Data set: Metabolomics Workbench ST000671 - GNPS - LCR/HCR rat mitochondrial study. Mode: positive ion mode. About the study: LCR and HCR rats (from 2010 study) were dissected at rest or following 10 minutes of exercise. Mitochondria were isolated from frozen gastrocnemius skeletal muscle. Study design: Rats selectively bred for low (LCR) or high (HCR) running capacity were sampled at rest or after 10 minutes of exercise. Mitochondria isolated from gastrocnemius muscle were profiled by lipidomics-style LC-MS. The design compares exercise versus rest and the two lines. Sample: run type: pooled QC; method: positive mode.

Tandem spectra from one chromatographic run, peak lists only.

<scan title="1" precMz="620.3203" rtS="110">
<mzs>104.1057 184.0747 321.2111 504.2797 522.3452 560.1804 560.2900 620.3196</mzs>
<intensities>7.6 1.4 3.4 10.2 2.6 0.9 4.7 100.0</intensities>
</scan>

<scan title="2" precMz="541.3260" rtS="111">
<mzs>393.1525 393.1643 481.1743 541.3266</mzs>
<intensities>9.0 26.9 29.8 100.0</intensities>
</scan>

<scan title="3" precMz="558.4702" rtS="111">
<mzs>147.1202 179.1434 207.1760 261.2052 281.2491 299.2560 317.2673 417.3027 505.4262 523.4405 541.4273 558.4659</mzs>
<intensities>2.5 20.6 5.9 13.3 100.0 26.7 12.6 29.4 53.2 60.2 19.1 52.7</intensities>
</scan>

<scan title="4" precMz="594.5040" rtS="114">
<mzs>86.0993 100.1142 104.1089 184.0731 475.1981 478.2752 478.3046 534.3505 535.2729 535.2910 558.4602 559.4663 576.4758 577.4830 594.5017</mzs>
<intensities>3.7 12.6 6.8 100.0 11.5 8.7 5.8 15.3 35.7 29.6 6.3 3.1 19.1 9.5 53.3</intensities>
</scan>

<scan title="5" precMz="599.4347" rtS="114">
<mzs>59.0607 221.0889 319.1950 512.3569 539.2364 599.4381</mzs>
<intensities>5.7 4.4 100.0 3.3 3.4 46.2</intensities>
</scan>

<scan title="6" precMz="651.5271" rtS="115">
<mzs>59.0620 184.0777 522.3667 591.2979 651.5281</mzs>
<intensities>5.4 5.8 7.0 1.5 100.0</intensities>
</scan>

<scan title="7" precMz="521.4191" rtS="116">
<mzs>184.0729 391.2576 391.3358 401.1827 401.2024 401.2243 419.1838 461.2052 467.3789 503.4114 521.4207</mzs>
<intensities>27.8 3.7 11.2 7.6 58.1 3.8 15.5 55.5 20.4 89.1 100.0</intensities>
</scan>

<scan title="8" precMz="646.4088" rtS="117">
<mzs>104.1101 184.0830 586.2672 586.3287 629.4147 646.4053</mzs>
<intensities>5.6 9.0 8.0 16.0 4.1 100.0</intensities>
</scan>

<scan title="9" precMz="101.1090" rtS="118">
<mzs>55.0568 56.0599 59.0628 60.0831 84.0916 101.1087</mzs>
<intensities>6.0 11.6 24.1 2.7 19.8 100.0</intensities>
</scan>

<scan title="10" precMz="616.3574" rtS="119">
<mzs>498.1375 498.1694 557.1615</mzs>
<intensities>28.4 5.3 100.0</intensities>
</scan>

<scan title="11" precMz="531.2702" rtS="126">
<mzs>119.0873 471.2751 471.2944 472.2964 531.2670</mzs>
<intensities>5.1 20.4 15.3 96.8 100.0</intensities>
</scan>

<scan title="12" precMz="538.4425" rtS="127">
<mzs>83.0863 184.0757 223.0712 223.1651 243.2057 265.2250 281.0562 349.3111 417.0218 421.3274 434.1946 453.1833 467.3818 485.3731 503.4012 503.4161 505.1100 520.3445 521.1127 521.3864 521.4218 530.3618</mzs>
<intensities>4.3 25.5 2.3 9.3 2.4 7.6 13.1 2.9 3.2 3.2 3.3 30.0 6.8 37.9 10.5 35.1 10.5 3.6 25.0 35.7 100.0 32.4</intensities>
</scan>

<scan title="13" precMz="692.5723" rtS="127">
<mzs>100.1114 184.0726 279.2336 377.1937 403.3640 413.2516 414.2809 546.3392 572.2666 573.4033 632.2435 632.3241 632.4088 632.4231 632.4567 634.4368</mzs>
<intensities>56.5 22.7 10.5 12.2 4.2 4.3 25.5 9.8 10.0 5.0 10.5 42.1 15.8 100.0 39.5 5.3</intensities>
</scan>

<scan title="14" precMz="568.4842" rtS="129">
<mzs>125.0005 184.0761 465.2299 469.3947 508.3282 510.3528 533.4246 533.4522 566.5526</mzs>
<intensities>6.8 100.0 8.8 17.7 13.8 29.9 9.4 31.4 4.9</intensities>
</scan>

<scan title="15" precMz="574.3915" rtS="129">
<mzs>104.1032 184.0755 453.1944 454.1954 492.3445 514.3107 574.3871</mzs>
<intensities>5.9 13.0 28.5 100.0 25.5 8.7 65.0</intensities>
</scan>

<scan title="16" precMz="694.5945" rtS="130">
<mzs>100.1119 184.0854 377.1947 378.1947 574.4198 579.5348 579.5642 633.4139 633.4503 634.4238 634.4899 650.4578 694.5880</mzs>
<intensities>11.7 9.1 9.1 13.9 82.3 41.1 3.2 24.7 6.7 100.0 11.2 3.4 65.8</intensities>
</scan>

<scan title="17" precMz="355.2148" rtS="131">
<mzs>295.1939 355.2141</mzs>
<intensities>100.0 24.1</intensities>
</scan>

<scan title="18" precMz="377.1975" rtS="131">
<mzs>214.9709 256.9666</mzs>
<intensities>10.8 100.0</intensities>
</scan>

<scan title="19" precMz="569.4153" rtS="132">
<mzs>551.4620 569.4200</mzs>
<intensities>4.7 100.0</intensities>
</scan>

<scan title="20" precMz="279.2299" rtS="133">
<mzs>71.9534 98.9759 121.0328 129.0654 149.0235 158.9969 159.0349 201.0443 205.0883 219.0142 219.0528 219.0924</mzs>
<intensities>4.8 86.3 3.1 3.2 34.5 58.6 100.0 21.7 3.0 6.3 28.1 60.2</intensities>
</scan>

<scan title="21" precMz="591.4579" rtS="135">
<mzs>289.1597 339.2546 513.3154 573.4357 591.4631</mzs>
<intensities>4.3 10.9 3.8 8.1 100.0</intensities>
</scan>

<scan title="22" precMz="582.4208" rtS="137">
<mzs>184.0715 506.3615 524.3724 582.4205</mzs>
<intensities>14.3 6.6 100.0 20.1</intensities>
</scan>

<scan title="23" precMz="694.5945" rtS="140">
<mzs>83.0851 100.1127 579.5272 634.3664 634.4209 634.4442 677.5051 694.5917</mzs>
<intensities>0.9 8.8 20.5 2.9 2.9 3.8 0.8 100.0</intensities>
</scan>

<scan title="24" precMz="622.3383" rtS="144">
<mzs>86.0988 104.1082 162.9450 162.9505 184.0786 218.9700 236.9772 447.2120 459.2254 503.2417 506.2849 506.3093 562.3107 562.3255 622.3358</mzs>
<intensities>1.6 3.8 1.2 1.4 1.8 0.6 0.9 3.4 8.2 2.2 4.0 2.1 3.3 11.0 100.0</intensities>
</scan>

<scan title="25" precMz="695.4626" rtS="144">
<mzs>104.1026 104.1115 262.0816 546.3510 554.3350 554.8352 580.5416 605.1721 635.4473 664.2833 695.4554</mzs>
<intensities>2.2 2.9 4.2 3.0 100.0 18.7 7.8 6.3 12.5 6.7 76.0</intensities>
</scan>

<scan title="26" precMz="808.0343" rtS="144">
<mzs>487.2743 546.3478 546.3860 547.3692 808.0381</mzs>
<intensities>23.7 100.0 6.5 9.8 19.2</intensities>
</scan>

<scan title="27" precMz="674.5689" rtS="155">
<mzs>55.0559 100.1131 184.0701 279.2194 279.2390 557.4517 575.3973 575.4667 613.4253 614.4106 614.4272 616.1743 674.5707</mzs>
<intensities>1.1 14.3 3.3 1.6 4.7 0.8 3.1 6.1 2.4 2.4 6.3 7.1 100.0</intensities>
</scan>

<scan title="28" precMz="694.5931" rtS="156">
<mzs>100.1120 279.2312 353.1982 413.2631 579.5404 595.5080 634.3905 634.4438 677.4015 694.5943</mzs>
<intensities>4.8 2.0 1.5 0.8 35.4 2.0 1.0 13.1 2.1 100.0</intensities>
</scan>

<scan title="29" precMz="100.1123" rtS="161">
<mzs>53.0410 55.0580 83.0869 83.0945 100.1155</mzs>
<intensities>2.1 100.0 58.5 23.8 64.8</intensities>
</scan>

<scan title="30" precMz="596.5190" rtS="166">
<mzs>100.1150 137.0613 279.2303 320.1980 328.7877 403.3588 468.3597 561.4597 561.4830 561.5117 578.4689 579.3892 579.4980 596.5247</mzs>
<intensities>7.4 12.1 7.8 11.1 2.1 100.0 10.1 2.8 38.3 11.1 11.2 5.6 14.0 88.8</intensities>
</scan>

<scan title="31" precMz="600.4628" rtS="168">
<mzs>133.0972 415.2366 415.2629 538.1895 600.4553</mzs>
<intensities>2.0 7.1 17.8 2.0 100.0</intensities>
</scan>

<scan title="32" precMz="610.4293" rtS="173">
<mzs>151.0756 175.0751 266.9941 417.3530 417.3697 441.3730 557.3666 610.4233</mzs>
<intensities>37.3 3.1 3.8 10.7 49.2 7.3 16.4 100.0</intensities>
</scan>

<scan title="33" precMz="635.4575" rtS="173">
<mzs>635.2520 635.3960 635.4611 635.4902 635.5209 635.5537</mzs>
<intensities>5.1 17.1 100.0 35.0 12.0 15.8</intensities>
</scan>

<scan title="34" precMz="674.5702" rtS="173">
<mzs>100.1127 184.0683 614.1771 674.5696</mzs>
<intensities>8.6 10.8 5.5 100.0</intensities>
</scan>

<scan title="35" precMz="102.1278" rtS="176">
<mzs>60.0474 60.0681 60.0852 74.0981 102.1296</mzs>
<intensities>35.0 2.5 14.6 2.8 100.0</intensities>
</scan>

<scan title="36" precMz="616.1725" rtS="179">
<mzs>246.2338 282.2617 318.2684 557.1627 580.4996 598.4987 598.5228 616.1767</mzs>
<intensities>6.5 12.2 3.7 12.3 20.9 7.6 2.5 100.0</intensities>
</scan>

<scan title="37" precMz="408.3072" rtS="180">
<mzs>94.0281 149.0209 221.1782 250.1754 250.1866 266.1698 362.3007 390.0624 408.3045</mzs>
<intensities>2.3 6.3 54.6 45.5 12.6 49.5 9.1 18.9 100.0</intensities>
</scan>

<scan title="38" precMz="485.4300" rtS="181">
<mzs>83.0894 100.1130 485.4328</mzs>
<intensities>3.4 21.7 100.0</intensities>
</scan>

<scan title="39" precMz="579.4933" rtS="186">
<mzs>561.4507 561.4810</mzs>
<intensities>30.0 100.0</intensities>
</scan>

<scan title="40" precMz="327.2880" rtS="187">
<mzs>77.0410 80.9737 98.9867 174.9911 215.0217 233.0386 251.0023 327.2840</mzs>
<intensities>8.2 2.8 82.9 67.0 13.6 9.4 57.8 100.0</intensities>
</scan>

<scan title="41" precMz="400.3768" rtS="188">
<mzs>88.1126 311.2787 311.2979 400.3751</mzs>
<intensities>4.6 15.4 42.8 100.0</intensities>
</scan>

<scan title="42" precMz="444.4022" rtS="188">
<mzs>100.1123 309.2017 310.2131 323.2309 324.2238 383.2425 384.2441 384.2577 384.2963 427.3631 444.4039</mzs>
<intensities>26.6 14.7 52.9 32.0 100.0 16.4 8.2 48.6 4.1 4.3 62.6</intensities>
</scan>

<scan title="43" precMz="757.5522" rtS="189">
<mzs>413.2655 697.4731 757.5549</mzs>
<intensities>100.0 4.4 46.4</intensities>
</scan>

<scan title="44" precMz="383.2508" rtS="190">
<mzs>323.2239 383.2537</mzs>
<intensities>100.0 46.0</intensities>
</scan>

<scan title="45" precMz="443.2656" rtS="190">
<mzs>309.1972 309.2077 309.2245 323.2237 383.2401 383.2790</mzs>
<intensities>12.1 4.0 4.0 100.0 76.4 27.0</intensities>
</scan>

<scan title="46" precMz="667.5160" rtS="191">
<mzs>309.2079 323.2234 327.2174 383.2490 607.4903 607.5055 667.5151</mzs>
<intensities>25.6 29.1 0.8 7.3 32.4 8.6 100.0</intensities>
</scan>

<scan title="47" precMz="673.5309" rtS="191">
<mzs>315.2199 329.2193 329.2422 367.2812 389.2624 613.4907 613.5135 673.5252</mzs>
<intensities>4.7 3.2 100.0 20.8 6.1 13.2 4.4 79.4</intensities>
</scan>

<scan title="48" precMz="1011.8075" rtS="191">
<mzs>309.2116 383.2504 653.5042 667.5151 727.5390 951.7173 1011.8009</mzs>
<intensities>11.2 3.3 5.0 100.0 19.4 4.2 93.2</intensities>
</scan>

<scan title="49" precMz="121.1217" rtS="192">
<mzs>61.0690 79.0788 103.1137 121.1243</mzs>
<intensities>100.0 15.6 17.8 71.1</intensities>
</scan>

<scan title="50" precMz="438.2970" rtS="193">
<mzs>113.0001 169.0258 421.2735 438.2964</mzs>
<intensities>8.6 60.1 100.0 42.2</intensities>
</scan>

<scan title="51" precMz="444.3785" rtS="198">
<mzs>59.0617 59.0683 444.3792</mzs>
<intensities>9.4 1.6 100.0</intensities>
</scan>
